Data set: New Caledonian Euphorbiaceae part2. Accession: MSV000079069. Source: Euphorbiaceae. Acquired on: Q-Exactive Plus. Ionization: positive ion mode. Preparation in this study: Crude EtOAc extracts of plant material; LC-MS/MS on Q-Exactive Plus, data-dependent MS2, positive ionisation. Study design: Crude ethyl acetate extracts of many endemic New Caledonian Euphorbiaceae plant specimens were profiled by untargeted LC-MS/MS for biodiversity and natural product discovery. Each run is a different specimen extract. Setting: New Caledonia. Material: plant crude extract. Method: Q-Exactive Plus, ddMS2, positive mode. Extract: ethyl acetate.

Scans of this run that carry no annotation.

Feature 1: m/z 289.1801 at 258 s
55.0550 7
57.0342 20
67.0549 7
79.0548 6
81.0704 7
91.0546 6
97.1017 6
105.0701 6
107.0495 6
107.0860 6
119.0857 11
135.0805 10
147.0804 8
159.0805 28
161.0961 6
233.1537 10
271.1693 14
289.1797 100

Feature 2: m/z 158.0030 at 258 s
55.9351 15
74.9381 8
78.9975 19
90.9481 3
97.0080 31
102.0918 5
106.9923 100
115.9643 19
117.9597 10
125.0027 98
128.9509 19
135.9454 9
146.9615 5

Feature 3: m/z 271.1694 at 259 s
57.0342 6
67.0549 5
81.0704 8
93.0704 5
95.0860 7
107.0859 6
109.1015 6
117.0702 6
119.0858 7
121.1014 6
135.0806 7
145.1012 7
159.0805 100
160.0840 5
173.0960 9
185.0962 12
211.1120 6
271.1693 68

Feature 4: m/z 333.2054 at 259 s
67.0549 25
69.0704 20
81.0704 43
93.0702 50
95.0860 45
105.0702 28
107.0858 63
109.1014 23
119.0857 20
121.1012 41
133.1012 40
135.1165 18
149.0961 24
217.0855 38
227.1430 65
269.1897 100
315.1940 19
333.2048 41

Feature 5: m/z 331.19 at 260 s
69.0704 14
81.0705 47
95.0859 28
105.0699 11
107.0856 21
109.1017 12
133.1013 26
147.0801 14
159.0803 14
165.0544 100
203.1063 22
225.1630 13
253.1584 11
285.1838 11
298.1930 11
313.1787 11
316.0576 24
331.1880 67

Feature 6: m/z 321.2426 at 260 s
81.0703 51
93.0702 42
95.0858 100
107.0859 73
109.1014 100
119.0857 47
121.1013 94
133.1013 69
135.1169 64
145.1013 62
147.1168 61
161.1324 45
171.1172 48
173.1324 45
189.1272 43
285.2215 55
303.2302 67
321.2421 48

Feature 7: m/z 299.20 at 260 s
81.0703 18
95.0858 25
107.0856 20
119.0860 20
133.1013 19
145.1009 19
147.0806 18
149.0957 18
161.0958 20
173.0963 36
183.1170 19
197.1325 26
201.1271 29
215.1433 20
239.1436 18
239.1793 19
281.1877 17
299.1998 100

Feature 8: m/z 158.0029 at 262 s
55.9351 13
74.9381 8
76.9335 4
78.9975 20
90.9481 3
97.0079 30
102.0917 5
106.9922 100
115.9643 18
117.9597 9
125.0026 97
128.9508 18
133.9745 3
135.9453 9
146.9612 5

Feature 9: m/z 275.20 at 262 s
67.0548 37
69.0704 28
79.0547 28
81.0704 67
91.0547 34
93.0702 42
95.0860 47
105.0702 74
107.0494 28
107.0855 37
119.0856 77
131.0858 35
133.1011 88
145.1015 38
147.1168 81
159.1169 37
173.1328 27
275.2003 100

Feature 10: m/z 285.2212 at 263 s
145.1011 12
159.1171 14
171.1166 10
173.1322 17
183.1165 11
185.1323 10
197.1328 14
201.1638 12
211.1481 32
213.1637 16
225.1633 16
227.1790 23
229.1588 16
241.1945 9
252.1870 27
267.2105 100
268.2143 13
285.2209 81

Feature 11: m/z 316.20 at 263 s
83.0495 3
107.0858 3
121.1013 8
135.0804 20
139.1117 4
163.0752 100
164.0786 17
177.0909 12
203.1064 5

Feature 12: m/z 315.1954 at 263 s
107.0859 3
121.1013 6
135.0804 17
139.1115 3
163.0752 100
164.0787 5
177.0909 12
203.1064 5
315.1948 5

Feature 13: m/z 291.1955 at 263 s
55.0549 17
67.0548 26
69.0704 18
79.0547 22
81.0704 29
93.0702 28
95.0859 27
97.1016 19
105.0701 17
107.0856 25
109.1014 100
119.0856 23
131.0854 23
133.1011 18
135.0804 21
145.1011 28
147.0806 16
242.2476 19

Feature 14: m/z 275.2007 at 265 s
55.0549 32
67.0548 35
79.0547 37
81.0704 39
91.0546 46
93.0703 38
95.0859 27
105.0701 64
107.0493 44
107.0858 41
109.1013 29
119.0857 60
121.0649 80
133.1012 70
145.1012 29
147.1168 62
149.0960 48
275.2001 100

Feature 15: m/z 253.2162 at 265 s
69.0704 19
81.0704 56
83.0859 30
85.0653 22
95.0859 100
107.0858 31
109.1014 77
121.1013 49
123.1171 36
125.0961 31
135.1170 45
139.1116 56
153.1274 72
161.1329 24
185.0958 23
191.1793 50
217.1955 35
235.2056 80

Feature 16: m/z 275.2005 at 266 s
55.0549 53
67.0548 71
79.0548 73
81.0704 82
91.0547 69
93.0703 100
95.0859 72
105.0702 90
107.0494 54
107.0858 94
109.1014 56
119.0858 84
121.0649 73
121.1013 71
133.1012 85
147.1169 76
149.0961 56
275.2002 91

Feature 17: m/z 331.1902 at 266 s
99.0808 23
187.0753 41
213.0910 16
225.1269 21
229.1222 100
230.1256 29
243.1377 54
244.1408 18
245.1170 42
246.1202 11
253.1219 21
257.1896 11
267.1740 19
271.1316 11
285.1847 27
286.1880 11
295.1689 25
313.1795 24

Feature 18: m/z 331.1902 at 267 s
99.0808 19
187.0753 35
213.0907 15
215.1418 8
225.1269 20
229.1222 100
230.1258 7
243.1378 52
245.1170 40
253.1220 20
255.1380 10
257.1898 14
267.1740 23
271.1326 10
285.1848 32
295.1688 26
313.1796 32
331.1885 10

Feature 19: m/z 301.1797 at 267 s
69.0705 13
93.0703 13
95.0859 19
107.0858 14
119.0856 12
133.1012 21
145.1012 18
157.1012 16
159.1168 20
161.0960 23
171.1166 16
173.1323 13
185.1325 17
187.1115 22
189.1274 18
213.1639 12
241.1586 14
301.1800 100

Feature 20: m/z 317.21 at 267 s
81.0703 14
83.0496 6
93.0702 11
95.0860 6
105.0701 16
107.0858 9
119.0856 12
127.0753 16
131.0855 61
133.1012 8
145.1011 43
147.1173 6
171.1166 6
173.1324 100
174.1361 7
215.1431 9
271.2052 6
317.2108 13

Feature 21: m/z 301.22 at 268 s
95.0859 93
107.0859 60
119.0856 52
121.1014 58
133.1012 66
135.0805 59
145.1012 78
157.1011 70
159.1168 88
161.0960 100
171.1167 69
173.1325 54
185.1325 62
187.1116 81
189.1271 68
199.1479 81
201.1273 55
301.2159 68

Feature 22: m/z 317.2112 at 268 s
81.0704 18
93.0702 19
95.0859 10
105.0701 22
107.0859 12
119.0858 17
127.0755 18
131.0856 68
132.0889 10
145.1012 50
147.1169 12
173.1324 100
174.1359 21
215.1428 18
253.1949 12
271.2058 16
300.2679 10
317.2107 24

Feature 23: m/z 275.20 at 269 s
69.0705 24
79.0548 20
81.0704 35
91.0547 39
93.0702 33
95.0860 32
105.0701 70
107.0858 29
119.0857 75
121.0650 23
121.1013 22
131.0854 21
133.1012 66
145.1010 27
147.1168 85
159.1168 39
161.1324 28
275.2003 100

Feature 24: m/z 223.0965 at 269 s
177.0909 37
178.0945 3
195.1015 24
205.0858 100
206.0892 8
223.0963 40

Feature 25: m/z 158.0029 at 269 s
55.9351 14
74.9381 7
76.9334 3
78.9976 20
97.0080 31
102.0918 5
106.9923 100
115.9643 20
117.9597 10
125.0027 99
128.9508 17
133.9746 3
135.9454 9
146.9613 5

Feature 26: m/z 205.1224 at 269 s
84.9602 3
113.9641 5
117.0701 17
119.0855 4
121.0650 12
131.0854 3
145.0648 22
146.0737 4
147.0806 4
149.0962 10
162.0673 10
163.1118 10
173.0598 4
177.0910 100
178.0945 7
190.0617 4
190.0986 6
205.1222 91

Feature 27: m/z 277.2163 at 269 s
55.0549 28
67.0549 44
69.0705 28
79.0547 53
81.0704 68
83.0860 31
93.0703 100
95.0859 58
105.0701 30
107.0858 75
109.1014 29
111.0807 38
119.0857 29
121.1014 58
133.1012 35
135.1169 43
149.1325 36
277.2156 29

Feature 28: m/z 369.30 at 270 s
55.0549 26
57.0706 52
67.0548 49
69.0705 39
71.0861 50
81.0704 79
83.0860 54
85.1016 37
93.0702 40
95.0859 100
97.1016 39
107.0858 33
109.1015 55
121.1013 37
135.1168 23
197.1901 31
211.2057 30
333.2783 23

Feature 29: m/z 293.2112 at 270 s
67.0549 35
69.0705 30
71.0861 84
79.0548 34
81.0704 36
83.0860 30
91.0547 29
93.0703 47
95.0496 38
95.0860 42
99.0808 36
107.0495 38
107.0859 32
133.1013 26
151.1117 100
161.0961 34
163.1118 44
177.1273 50

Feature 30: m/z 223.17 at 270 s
149.0962 3
177.0909 38
195.1015 24
205.0858 100
206.0890 9
223.1687 4

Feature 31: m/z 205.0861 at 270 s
81.0703 5
84.9601 14
93.0702 5
105.0701 5
113.9640 8
117.0701 18
119.0856 6
121.0649 11
121.1012 5
131.0855 5
145.0647 25
145.1011 5
149.0962 10
162.0675 11
163.1118 5
177.0909 100
178.0941 8
205.0857 52

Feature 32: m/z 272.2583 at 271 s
57.0706 17
58.0658 35
71.0861 11
85.1016 5
104.0709 55
169.1013 4
272.2581 100

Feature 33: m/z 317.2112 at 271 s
95.0858 17
123.1170 21
133.1012 12
135.0804 13
147.1167 19
157.1008 12
171.1167 50
175.1116 17
183.1168 15
197.1323 22
199.1116 100
199.1478 20
211.1478 23
253.1946 38
271.2052 18
281.1896 16
299.2003 56
317.2102 16

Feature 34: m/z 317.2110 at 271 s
95.0859 18
107.0858 17
145.1012 18
147.1169 19
171.1167 60
175.1116 19
183.1167 19
197.1324 33
199.1116 100
199.1478 22
200.1150 22
211.1479 24
253.1949 39
271.2054 15
281.1896 22
299.2003 50
300.2037 18
317.2110 16

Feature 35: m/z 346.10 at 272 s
253.0489 6
281.0442 40
282.0475 16
284.0676 13
285.0720 5
287.0545 39
288.0581 13
300.0616 3
311.0548 6
312.0624 87
313.0662 42
314.0712 4
315.0495 37
316.0532 14
329.0653 77
330.0716 100
331.0761 34
346.0999 48

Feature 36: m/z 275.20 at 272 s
67.0549 35
71.0862 62
81.0704 45
91.0546 45
93.0703 42
95.0860 41
99.0810 37
105.0701 72
107.0858 31
119.0857 56
131.0858 34
133.1012 83
145.1012 39
147.1168 54
159.1169 74
161.0961 48
257.1898 38
275.2004 100

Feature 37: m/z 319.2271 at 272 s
81.0704 18
95.0860 17
109.1014 16
119.0859 14
121.1014 14
135.1167 13
145.1011 15
159.1169 25
161.1324 24
175.1483 13
189.1637 18
191.1067 45
205.1224 44
215.1794 100
243.1743 28
255.2108 22
261.1848 94
301.2160 18

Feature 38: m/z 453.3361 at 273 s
81.0704 55
95.0859 86
105.0699 45
107.0857 88
109.1013 67
119.0856 92
121.1014 98
123.1171 49
133.1012 60
145.1011 89
147.1166 49
159.1167 80
173.1321 49
175.1479 46
187.1482 73
189.1635 95
201.1635 100
215.1793 53

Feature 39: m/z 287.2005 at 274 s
93.0701 31
95.0859 28
107.0857 55
119.0856 41
121.0649 100
121.1012 66
131.0854 43
133.1011 31
143.0854 43
145.1010 35
147.1168 29
157.1010 94
159.1166 29
171.1166 59
185.1323 64
199.1478 44
227.1792 75
287.2005 96

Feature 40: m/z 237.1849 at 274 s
53.0030 8
55.9351 13
71.0497 100
81.0703 16
89.0601 35
93.0703 21
95.0858 13
107.0858 15
109.1015 15
121.1015 16
127.1117 18
145.1011 18
147.1167 39
149.1324 44
159.1169 8
183.9122 11
213.9229 14
219.1739 9

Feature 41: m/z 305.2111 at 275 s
81.0704 27
93.0703 30
95.0859 26
107.0859 54
119.0856 34
121.1013 75
131.0855 50
133.1012 34
143.0855 55
145.1011 43
147.1169 28
157.1012 100
159.1167 26
171.1168 53
185.1325 58
199.1481 41
227.1795 49
229.1948 50

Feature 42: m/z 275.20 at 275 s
55.0549 21
69.0705 26
79.0547 25
81.0704 39
91.0547 49
93.0703 27
95.0859 37
105.0702 76
107.0858 30
119.0857 78
121.1015 23
131.0854 25
133.1011 100
145.1011 35
147.1167 73
159.1167 29
257.1897 21
275.2000 98

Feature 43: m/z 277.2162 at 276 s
67.0548 52
69.0705 33
71.0861 65
79.0547 45
81.0703 64
93.0702 100
95.0858 53
99.0807 38
107.0858 76
109.1014 36
119.0858 29
121.1013 64
133.1011 36
135.1168 59
147.1168 29
149.1323 29
163.1115 34
277.2161 57

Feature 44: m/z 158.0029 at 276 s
55.9351 13
74.9381 8
76.9335 4
78.9975 19
97.0079 30
102.0916 4
106.9922 100
115.9642 21
117.9596 10
125.0026 97
128.9508 15
133.9745 3
135.9453 8
146.9612 4

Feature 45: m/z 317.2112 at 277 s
71.0497 10
81.0704 11
93.0702 14
95.0859 32
105.0702 10
107.0858 20
119.0857 11
121.1013 17
123.0807 19
133.1012 22
145.1011 17
147.1167 14
151.0753 100
152.0789 13
271.2052 11
289.2160 28
290.2190 11
317.2107 14

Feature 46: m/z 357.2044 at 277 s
69.0704 10
81.0703 11
95.0858 12
107.0858 10
109.1014 11
119.0855 12
121.1015 11
147.1168 15
161.0961 9
171.1170 14
175.1116 19
185.1321 10
201.1280 17
227.1792 10
255.1735 11
269.1902 19
297.1850 29
357.2034 100

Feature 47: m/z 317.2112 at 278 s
71.0497 11
81.0703 9
93.0703 11
95.0859 28
107.0858 14
119.0857 9
121.1013 18
123.0807 18
133.1012 22
145.1009 15
147.1171 12
151.0753 100
157.1008 9
185.1322 8
191.1064 8
271.2058 10
289.2158 36
317.2101 17

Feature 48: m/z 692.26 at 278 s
65.8080 2
65.8112 2
314.8231 1
692.2599 100

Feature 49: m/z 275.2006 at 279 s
67.0549 32
79.0547 26
81.0704 48
91.0547 44
93.0703 40
95.0860 43
105.0702 86
107.0858 37
109.1015 27
119.0857 95
121.1013 31
131.0856 26
133.1012 100
145.1011 41
147.1169 72
149.0960 26
159.1168 41
275.2004 91

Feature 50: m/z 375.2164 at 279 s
95.0859 60
105.0703 48
107.0858 63
109.1015 44
119.0858 36
121.1013 47
131.0856 40
145.1011 71
147.1168 49
211.1484 100
227.1795 75
237.1635 58
255.1738 60
265.1586 32
271.1683 71
283.1708 43
287.2008 32
297.1845 45

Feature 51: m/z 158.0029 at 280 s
55.9351 13
74.9381 9
76.9335 4
78.9975 19
92.9484 3
97.0079 33
102.0917 4
106.9922 100
115.9643 25
117.9597 11
125.0026 97
128.9508 16
133.9746 4
135.9454 8
146.9613 5

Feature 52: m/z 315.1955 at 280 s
71.0496 16
93.0703 12
95.0858 24
107.0858 14
109.1014 17
119.0856 12
121.1014 17
123.0806 26
133.1012 14
145.1011 15
147.1169 12
151.0753 51
159.1167 10
171.1171 14
175.1116 11
269.1898 11
287.2003 100
315.1953 28

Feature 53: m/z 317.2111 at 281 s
81.0704 33
95.0859 28
117.0701 37
121.1013 40
131.0856 41
135.1167 27
145.1011 26
151.0754 39
161.0597 71
173.1325 26
175.0752 36
203.1065 24
213.1636 52
231.1378 66
241.1584 32
259.1690 100
260.1724 30
299.2001 29

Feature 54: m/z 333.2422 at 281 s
81.0703 53
93.0702 52
95.0860 72
107.0858 89
109.1015 78
119.0857 37
121.1012 51
133.1013 55
135.1167 56
147.1167 61
149.1322 41
159.1165 41
161.1325 49
173.1324 53
243.2107 67
255.2105 100
271.2051 45
273.2209 76

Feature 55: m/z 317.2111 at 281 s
63.9320 26
95.0859 30
107.0859 23
117.0697 23
121.1011 27
131.0856 33
133.1014 25
135.1166 22
151.0753 52
161.0595 50
173.1325 22
175.0750 34
177.0910 25
213.1635 48
231.1378 61
241.1579 38
259.1692 100
299.2000 27

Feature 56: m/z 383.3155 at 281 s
55.0549 21
57.0706 49
67.0548 51
69.0705 42
71.0861 47
81.0704 92
83.0860 36
85.1016 37
93.0702 43
95.0859 100
97.1015 42
107.0858 33
109.1014 48
119.0857 20
121.1013 51
135.1167 24
211.2056 33
347.2943 21

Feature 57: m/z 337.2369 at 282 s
81.0704 69
93.0702 40
95.0859 74
107.0859 59
109.1014 81
119.0856 27
121.1013 96
123.1171 35
133.1010 50
135.1171 56
139.1119 28
147.1169 65
149.1325 38
173.1327 30
215.1790 33
255.2107 100
273.2205 51
337.2336 52

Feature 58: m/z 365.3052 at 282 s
55.0550 27
57.0706 46
67.0549 56
69.0705 45
71.0861 46
79.0548 29
81.0704 100
83.0860 44
85.1017 29
93.0703 51
95.0860 92
97.1016 51
107.0858 38
109.1015 40
119.0857 24
121.1014 50
125.0963 25
347.2941 28

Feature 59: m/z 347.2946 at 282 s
57.0707 36
67.0549 71
69.0705 39
71.0862 38
79.0548 50
81.0705 97
83.0861 38
93.0704 100
95.0860 95
105.0703 40
107.0859 91
109.1016 43
119.0858 40
121.1015 96
133.1013 29
135.1170 46
147.1169 25
347.2946 55

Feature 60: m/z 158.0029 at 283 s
55.9351 12
74.9381 9
76.9335 4
78.9975 19
97.0080 32
102.0917 4
106.9922 100
115.9643 23
117.9597 11
125.0026 100
128.9508 16
133.9747 3
135.9454 8
146.9613 5
